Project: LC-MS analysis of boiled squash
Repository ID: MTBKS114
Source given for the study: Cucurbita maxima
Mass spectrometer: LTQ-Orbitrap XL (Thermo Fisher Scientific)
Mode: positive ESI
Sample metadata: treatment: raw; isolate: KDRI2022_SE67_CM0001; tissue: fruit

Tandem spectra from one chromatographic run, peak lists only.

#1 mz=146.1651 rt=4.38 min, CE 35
#	Mass	Relative intensity
1	72.059	646
2	73.072	26
3	75.045	262
4	103.969	43
5	106.070	19
6	112.088	219
7	129.087	999
8	130.169	60

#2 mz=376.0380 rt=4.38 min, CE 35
#	Mass	Relative intensity
1	307.968	999
2	308.920	36

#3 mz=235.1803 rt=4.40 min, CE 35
#	Mass	Relative intensity
1	86.052	999
2	87.044	54

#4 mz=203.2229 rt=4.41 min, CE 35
#	Mass	Relative intensity
1	72.100	135
2	93.041	38
3	98.090	100
4	112.109	650
5	115.145	493
6	116.107	35
7	129.120	462
8	130.067	30
9	132.164	999
10	133.138	71
11	138.114	125
12	139.085	17
13	163.048	81
14	169.130	16
15	180.959	35
16	186.154	773

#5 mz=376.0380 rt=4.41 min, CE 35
#	Mass	Relative intensity
1	307.948	999
2	308.960	67

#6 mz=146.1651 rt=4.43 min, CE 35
#	Mass	Relative intensity
1	58.058	54
2	72.063	630
3	75.062	256
4	103.991	45
5	105.972	25
6	112.106	210
7	129.109	999

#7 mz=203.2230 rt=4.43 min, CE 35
#	Mass	Relative intensity
1	72.028	132
2	93.072	45
3	98.119	93
4	105.043	11
5	112.101	624
6	113.097	64
7	115.135	513
8	121.137	20
9	129.107	463
10	132.126	999
11	133.135	80
12	138.099	145
13	163.051	89
14	169.218	11
15	180.977	31
16	184.135	19
17	186.171	741
18	187.183	85

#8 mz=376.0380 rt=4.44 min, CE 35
#	Mass	Relative intensity
1	307.963	999
2	308.949	69

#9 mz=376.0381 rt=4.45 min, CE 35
#	Mass	Relative intensity
1	307.976	999
2	308.946	83

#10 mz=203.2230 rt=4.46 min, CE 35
#	Mass	Relative intensity
1	72.042	154
2	82.071	12
3	93.021	40
4	98.036	105
5	112.082	674
6	115.118	528
7	116.108	40
8	121.088	29
9	129.110	446
10	130.116	41
11	132.135	999
12	133.161	80
13	138.126	146
14	161.074	12
15	162.962	58
16	181.066	23
17	186.182	719
18	187.236	97

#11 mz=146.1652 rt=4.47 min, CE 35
#	Mass	Relative intensity
1	58.038	45
2	72.092	610
3	75.082	261
4	112.085	182
5	129.102	999

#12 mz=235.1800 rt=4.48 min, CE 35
#	Mass	Relative intensity
1	86.052	999
2	87.072	58
